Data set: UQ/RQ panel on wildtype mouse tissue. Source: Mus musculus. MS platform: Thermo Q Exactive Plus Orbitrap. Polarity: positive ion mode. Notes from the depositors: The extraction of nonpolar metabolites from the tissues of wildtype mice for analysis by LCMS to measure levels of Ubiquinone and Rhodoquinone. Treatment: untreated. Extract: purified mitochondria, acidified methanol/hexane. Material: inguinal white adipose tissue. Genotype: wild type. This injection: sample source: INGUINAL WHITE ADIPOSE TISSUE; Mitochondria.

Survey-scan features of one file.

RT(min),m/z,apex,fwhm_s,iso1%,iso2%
4.16,868.1,2.6e4,10,-,-
4.17,686.5,7.9e4,9,49,-
4.17,840.7,4.8e4,8,52,-
4.17,620.0,4.6e4,7,-,-
4.17,636.0,3.9e4,13,-,-
4.18,662.0,1.0e5,4,14,15
4.18,700.6,6.8e4,10,-,-
4.18,665.0,4.7e4,11,-,-
4.18,714.5,4.1e4,10,68,-
4.18,649.5,3.9e4,12,-,-
4.18,670.5,3.7e4,11,-,-
4.18,810.1,3.5e4,15,-,-
4.18,801.6,2.0e4,8,-,-
4.18,635.0,1.7e4,9,-,-
4.18,862.6,1.7e4,6,-,-
4.19,798.6,6.8e4,2,-,-
4.19,751.6,6.3e4,13,-,-
4.19,744.6,6.2e4,11,53,-
4.19,694.0,5.3e4,12,21,-
4.19,629.5,5.2e4,6,-,-
4.19,752.1,4.9e4,13,19,-
4.19,610.5,4.0e4,9,-,-
4.19,897.2,2.2e4,9,-,-
4.19,919.7,1.5e4,7,-,-
4.20,781.1,4.0e4,17,-,-
4.20,974.7,3.5e4,3,-,-
4.20,607.0,3.5e4,12,27,-
4.20,997.7,3.3e4,2,-,-
4.20,854.6,2.3e4,20,-,-
4.20,827.6,2.2e4,7,-,-
4.20,885.7,2.2e4,6,-,-
4.20,721.5,2.1e4,11,-,-
4.20,687.4,1.9e4,6,-,-
4.21,631.4,1.0e5,5,-,-
4.21,612.5,7.0e4,9,40,-
4.21,684.5,4.2e4,5,-,-
4.21,704.5,3.9e4,20,-,-
4.21,608.5,3.4e4,9,50,-
4.21,638.5,2.7e4,10,61,-
4.21,605.0,2.3e4,7,47,-
4.21,627.5,2.2e4,9,-,-
4.21,693.0,2.0e4,10,-,-
4.21,738.6,1.9e4,4,-,-
4.22,677.5,9.9e4,6,-,-
4.22,856.5,8.5e4,10,60,-
4.22,619.5,8.1e4,9,-,-
4.22,822.6,7.1e4,11,-,-
4.22,649.0,7.0e4,9,28,-
4.22,656.5,6.8e4,9,-,-
4.22,693.5,6.5e4,11,-,-
4.22,604.5,6.4e4,10,-,-
4.22,886.5,5.1e4,2,-,-
4.22,752.6,4.4e4,9,55,-
4.22,841.6,2.4e4,9,-,-
4.22,611.6,2.4e4,5,-,-
4.22,930.7,1.9e4,12,-,-
4.22,623.5,1.9e4,5,-,-
4.22,862.6,1.8e4,3,-,-
4.22,926.2,1.7e4,9,-,-
4.23,934.6,1.1e5,7,68,-
4.23,648.5,1.1e5,12,-,-
4.23,764.6,1.0e5,12,51,-
4.23,735.5,1.0e5,14,75,-
4.23,793.6,8.4e4,13,67,-
4.23,736.0,8.0e4,12,25,-
4.23,678.0,7.3e4,11,25,-
4.23,794.1,6.8e4,11,29,-
4.23,653.3,6.1e4,4,66,-
4.23,732.6,5.4e4,7,-,-
4.23,838.6,5.4e4,14,57,-
4.23,728.6,4.9e4,9,-,-
4.23,852.6,4.5e4,14,-,-
4.23,772.6,4.3e4,9,-,-
4.23,683.4,4.0e4,2,40,-
4.23,692.5,4.0e4,18,-,-
4.23,631.5,3.6e4,13,-,-
4.23,668.5,3.2e4,11,-,-
4.23,757.6,3.2e4,6,-,-
4.23,881.3,2.9e4,9,41,-
4.23,724.6,2.7e4,9,-,-
4.23,968.7,2.2e4,10,-,-
4.23,880.3,1.9e4,11,-,-
4.23,824.1,1.9e4,9,-,-
4.24,652.4,1.2e5,3,13,20
4.24,706.5,1.2e5,12,45,-
4.24,674.5,8.4e4,3,58,24
4.24,765.1,7.6e4,11,30,-
4.24,749.5,6.4e4,6,-,-
4.24,653.5,6.3e4,4,38,-
4.24,637.4,5.9e4,3,-,-
4.24,880.6,5.3e4,11,60,-
4.24,652.5,3.6e4,6,44,-
4.24,634.0,3.4e4,10,-,-
4.24,820.6,2.6e4,24,-,-
4.24,924.7,2.2e4,12,-,-
4.24,898.7,2.1e4,4,-,-
4.24,865.6,1.9e4,7,-,-
4.24,923.7,1.7e4,11,-,-
4.25,604.0,1.1e5,11,-,-
4.25,612.5,5.4e4,14,-,-
4.25,826.7,4.7e4,4,-,-
4.25,909.7,4.1e4,10,89,-
4.25,710.6,2.4e4,10,48,-
4.25,623.5,1.7e4,8,-,-
4.26,823.6,7.4e4,6,54,21
4.26,623.4,7.4e4,2,42,-
4.26,628.5,7.1e4,6,-,-
4.26,852.1,3.1e4,9,39,-
4.26,762.5,3.1e4,9,-,-
4.26,655.4,3.0e4,18,-,-
4.26,815.6,2.5e4,10,-,-
4.27,600.5,6.3e4,4,-,-
4.27,727.6,2.0e4,3,-,-
4.27,861.5,1.6e4,21,-,-
4.28,688.5,8.5e4,10,62,-
4.28,644.5,7.5e4,6,63,-
4.28,601.5,5.5e4,17,-,-
4.28,640.5,5.2e4,10,-,-
4.28,823.1,5.0e4,10,-,-
4.28,700.6,4.9e4,8,-,-
4.28,801.5,4.1e4,3,-,-
4.28,715.5,3.9e4,7,-,-
4.28,910.7,3.6e4,6,-,-
4.28,879.3,3.3e4,10,-,-
4.28,939.5,3.1e4,8,59,-
4.28,775.6,2.7e4,14,-,-
4.28,605.0,2.0e4,6,-,-
4.28,740.6,1.5e4,2,-,-
4.29,656.5,1.0e5,6,-,-
4.29,657.5,7.2e4,6,-,-
4.29,687.5,5.8e4,6,-,-
4.29,642.4,5.6e4,12,-,-
4.29,851.6,4.8e4,10,-,-
4.29,840.7,3.6e4,6,66,-
4.29,823.6,3.2e4,5,-,-
4.29,788.8,3.1e4,4,-,-
4.29,671.5,3.0e4,12,-,-
4.29,713.6,2.4e4,10,-,-
4.29,825.7,2.1e4,6,-,-
4.30,633.5,9.2e4,9,-,-
4.30,643.5,5.5e4,10,-,-
4.30,629.5,4.1e4,10,46,-
4.30,787.5,3.7e4,2,-,-
4.30,670.5,3.1e4,5,-,-
4.30,881.1,2.7e4,8,-,-
4.30,910.2,1.5e4,9,-,-
4.31,608.6,7.9e4,2,48,-
4.31,738.5,5.5e4,2,54,-
4.31,618.5,4.2e4,4,-,-
4.31,625.4,3.1e4,4,-,-
4.31,613.5,2.7e4,6,-,-
4.32,729.4,1.2e5,26,36,-
4.32,702.5,1.1e5,6,-,-
4.32,636.4,1.1e5,2,32,-
4.32,687.4,9.4e4,3,67,-
4.32,727.5,7.9e4,6,-,-
4.32,633.5,6.7e4,5,-,-
4.32,707.5,5.8e4,2,-,-
4.32,868.7,5.0e4,18,-,-
4.32,650.6,4.5e4,8,-,-
4.32,746.6,3.7e4,31,-,-
4.32,774.4,3.0e4,16,-,-
4.32,842.6,3.0e4,10,-,-
4.32,854.6,2.9e4,7,67,-
4.32,639.5,2.4e4,5,-,-
4.33,630.4,6.0e4,4,-,-
4.33,757.6,4.1e4,12,-,-
4.33,938.7,3.2e4,12,64,-
4.33,787.6,3.1e4,6,-,-
4.33,812.6,2.6e4,6,-,-
4.33,639.6,2.1e4,9,-,-
4.33,899.7,2.1e4,9,-,-
4.34,611.4,9.2e4,3,30,22
4.34,733.4,8.9e4,2,-,-
4.34,782.5,7.1e4,3,-,-
4.34,763.5,4.2e4,2,-,-
4.34,643.3,3.7e4,12,-,-
4.34,602.4,3.6e4,15,-,-
4.34,795.6,2.4e4,3,-,-
4.36,716.6,8.6e4,10,55,-
4.36,747.5,6.5e4,2,-,-
4.36,666.6,5.6e4,4,-,-
4.36,744.6,4.2e4,7,-,-
4.36,721.5,3.5e4,4,-,-
4.36,605.5,2.6e4,6,-,-
4.36,798.6,2.1e4,9,-,-
4.37,626.5,5.3e4,14,39,-
4.37,657.5,4.4e4,4,-,-
4.37,630.5,4.3e4,10,-,-
4.37,919.7,2.9e4,11,-,-
4.37,784.6,2.4e4,4,-,-
4.37,891.7,1.8e4,14,-,-
4.37,751.1,1.7e4,17,-,-
4.37,862.6,1.6e4,11,-,-
4.38,864.7,9.9e4,7,68,-
4.38,865.2,8.7e4,7,26,11
4.38,605.4,7.8e4,2,52,20
4.38,658.5,6.1e4,4,-,-
4.38,631.5,4.9e4,4,-,-
4.38,905.7,2.9e4,5,-,-
4.38,622.4,2.8e4,2,63,-
4.38,612.2,2.7e4,2,-,-
4.38,606.4,2.6e4,2,61,-
4.38,609.6,2.2e4,3,-,-
4.38,613.2,2.0e4,2,-,-
4.39,652.6,6.3e4,7,-,-
4.39,757.5,3.6e4,2,-,-
4.39,854.7,2.7e4,9,-,-
4.40,787.6,3.7e4,3,-,-
4.40,802.6,3.5e4,20,-,-
4.40,745.6,2.7e4,6,-,-
4.40,610.6,2.5e4,4,63,-
4.40,699.0,1.7e4,8,-,-
4.40,683.5,1.6e4,5,-,-
4.41,893.7,7.5e4,9,-,-
4.41,638.6,6.1e4,7,40,-
4.41,810.7,4.5e4,14,-,-
4.41,792.7,3.8e4,4,-,-
4.41,618.5,2.7e4,11,-,-
4.41,955.7,2.2e4,15,-,-
4.42,657.5,6.2e4,6,-,-
4.42,824.7,6.1e4,11,-,-
4.42,770.6,4.2e4,7,-,-
4.42,782.7,3.8e4,6,-,-
4.42,866.7,3.5e4,14,-,-
4.42,718.5,2.9e4,7,-,-
4.43,801.6,9.0e4,3,-,-
4.43,682.5,8.3e4,2,-,-
4.43,802.6,7.6e4,2,-,-
4.43,796.6,6.7e4,3,68,-
4.43,822.6,6.7e4,4,49,-
4.43,894.2,4.9e4,6,-,-
4.43,759.6,3.9e4,9,-,-
4.43,805.6,3.3e4,5,-,-
4.43,923.2,3.1e4,4,-,-
4.43,840.7,2.6e4,6,-,-
4.43,847.6,2.5e4,21,-,-
4.43,861.6,2.2e4,19,-,-
4.44,894.7,6.4e4,11,-,-
4.44,637.5,6.2e4,2,-,-
4.44,780.6,6.1e4,5,-,-
4.44,604.5,5.2e4,8,63,-
4.44,794.7,4.8e4,7,-,-
4.44,764.6,3.8e4,11,-,-
4.44,910.7,3.6e4,9,-,-
4.44,676.5,3.1e4,9,-,-
4.44,853.7,2.4e4,8,-,-
4.44,635.5,1.9e4,4,-,-
4.44,952.2,1.8e4,5,-,-
4.44,731.4,1.7e4,28,-,-
4.45,687.3,8.5e4,2,-,-
4.45,613.4,3.8e4,4,-,-
4.45,715.4,3.1e4,2,-,-
4.45,811.6,2.3e4,12,-,-
4.45,655.0,1.9e4,5,-,-
4.45,677.0,1.8e4,6,-,-
4.45,690.0,1.6e4,4,-,-
4.46,669.5,5.9e4,9,-,-
4.46,960.8,4.7e4,4,-,-
4.46,800.6,4.2e4,18,-,-
4.47,725.5,5.9e4,3,-,-
4.47,736.6,5.8e4,14,-,-
4.47,704.6,4.0e4,6,46,-
4.48,794.6,9.4e4,4,-,-
4.48,612.6,5.4e4,19,-,-
4.48,958.6,5.3e4,2,58,-
4.48,635.6,4.2e4,3,-,-
4.48,715.6,3.6e4,7,-,-
4.48,734.5,2.7e4,11,-,-
4.49,635.4,1.1e5,3,49,-
4.49,746.6,5.2e4,6,-,-
4.49,682.6,3.9e4,7,-,-
4.49,762.6,3.6e4,3,-,-
4.49,620.5,3.3e4,12,-,-
4.49,938.7,3.2e4,5,-,-
4.49,986.6,2.7e4,2,-,-
4.50,860.6,9.8e4,5,73,-
4.50,610.5,5.8e4,6,-,-
4.50,716.2,5.7e4,3,-,-
4.50,692.6,5.1e4,4,-,-
4.50,633.5,4.3e4,3,-,-
4.50,880.7,4.0e4,6,-,-
4.50,718.2,3.2e4,3,-,-
4.50,646.5,2.7e4,9,-,-
4.51,637.4,1.1e5,3,38,-
4.51,803.6,1.0e5,6,-,-
4.51,757.6,9.6e4,4,-,-
4.51,829.6,7.9e4,4,-,-
4.51,813.6,5.9e4,6,-,-
4.51,629.5,5.3e4,10,-,-
4.51,728.6,4.7e4,6,-,-
4.51,940.7,4.4e4,12,-,-
4.51,795.6,3.7e4,7,-,-
4.51,677.5,3.4e4,6,-,-
4.51,821.6,3.1e4,6,-,-
4.51,671.5,3.1e4,7,-,-
4.51,620.0,2.2e4,4,-,-
4.52,614.5,1.2e5,4,-,-
4.52,749.5,7.4e4,2,-,-
4.52,747.6,4.6e4,4,-,-
4.52,765.6,2.6e4,9,-,-
4.52,646.0,1.8e4,4,-,-
4.53,804.6,1.0e5,6,66,-
4.53,679.6,8.9e4,2,-,-
4.53,656.5,7.6e4,4,-,-
4.53,600.5,7.2e4,4,-,-
4.53,732.6,7.0e4,7,55,-
4.53,782.7,5.9e4,3,71,-
4.53,959.8,5.9e4,6,-,-
4.53,612.6,4.3e4,4,-,-
4.53,979.8,3.4e4,10,-,-
4.53,686.2,2.4e4,4,-,-
4.54,824.7,1.2e5,6,66,-
4.54,844.7,1.2e5,3,-,-
4.54,898.7,1.2e5,3,-,-
4.54,694.5,1.2e5,2,-,-
4.54,799.6,1.2e5,6,78,-
4.54,789.6,1.1e5,4,61,-
4.54,601.5,1.1e5,4,42,-
4.54,750.6,1.1e5,8,48,-
4.54,672.5,1.1e5,7,-,-
4.54,615.6,1.1e5,5,59,-
4.54,668.5,1.1e5,8,-,-
4.54,729.6,1.1e5,5,-,-
4.54,808.7,1.0e5,6,-,-
4.54,826.7,1.0e5,7,-,-
4.54,750.5,1.0e5,3,53,-
4.54,730.6,9.9e4,4,58,-
4.54,740.6,9.7e4,3,68,-
4.54,875.7,9.6e4,3,-,-
4.54,850.7,9.6e4,4,86,-
4.54,624.6,9.5e4,5,37,-
4.54,703.5,9.5e4,3,49,-
4.54,712.6,9.2e4,4,53,-
4.54,919.7,9.0e4,4,-,-
4.54,852.7,8.9e4,6,-,-
4.54,771.6,8.8e4,5,-,-
4.54,761.6,8.7e4,3,-,-
4.54,762.6,8.4e4,4,23,-
4.54,628.5,8.4e4,13,62,-
4.54,748.6,8.4e4,9,73,-
4.54,726.6,8.2e4,3,-,-
4.54,957.7,8.1e4,4,-,-
4.54,820.7,7.9e4,4,41,-
4.54,756.6,7.7e4,5,-,-
4.54,766.7,7.6e4,8,70,-
4.54,862.6,7.5e4,5,-,-
4.54,776.6,7.5e4,6,36,-
4.54,869.7,7.5e4,12,-,-
4.54,886.7,7.5e4,6,-,-
4.54,928.7,7.4e4,4,77,-
4.54,983.7,7.4e4,4,65,-
4.54,796.7,7.4e4,7,81,-
4.54,946.8,7.2e4,7,75,-
4.54,727.6,6.9e4,6,-,-
4.54,914.7,6.5e4,6,-,-
4.54,945.7,6.5e4,4,-,-
4.54,763.5,6.3e4,4,-,-
4.54,670.6,6.1e4,8,-,-
4.54,890.6,6.1e4,6,-,-
4.54,948.8,5.8e4,6,85,-
4.54,775.6,5.7e4,7,-,-
4.54,777.6,5.7e4,15,-,-
4.54,738.6,5.7e4,11,53,-
4.54,972.8,5.7e4,4,83,-
4.54,996.8,5.6e4,4,69,-
4.54,990.8,5.6e4,4,74,-
4.54,992.7,5.5e4,4,74,-
4.54,954.8,5.4e4,7,-,-
4.54,974.7,5.3e4,4,-,-
4.54,971.8,5.2e4,6,-,-
4.54,956.7,5.1e4,5,-,-
4.54,994.8,5.1e4,4,42,-
4.54,980.8,5.1e4,5,-,-
4.54,823.6,4.8e4,3,-,-
4.54,623.5,4.6e4,5,-,-
4.54,711.6,4.5e4,5,-,-
4.54,849.6,4.3e4,6,-,-
4.54,781.7,3.9e4,5,-,-
4.54,982.8,3.8e4,10,-,-
4.54,988.7,3.5e4,4,83,-
4.54,621.5,3.1e4,15,-,-
4.54,737.6,2.9e4,12,-,-
4.55,841.6,1.1e5,6,66,-
4.55,673.5,1.0e5,6,-,-
4.55,876.7,9.9e4,3,-,-
4.55,924.7,9.9e4,9,-,-
4.55,818.6,9.9e4,3,-,-
4.55,752.7,9.5e4,7,47,-
4.55,870.7,9.0e4,6,-,-
4.55,605.4,7.9e4,3,51,-
4.55,840.7,7.8e4,8,-,-
4.55,793.7,6.4e4,4,-,-
4.55,950.8,6.2e4,19,-,-
4.55,778.7,6.0e4,6,63,-
4.55,930.7,5.9e4,4,-,-
4.55,682.6,5.6e4,6,-,-
4.55,769.6,4.9e4,8,-,-
4.56,764.7,6.9e4,5,-,-
4.56,640.6,4.6e4,5,-,-
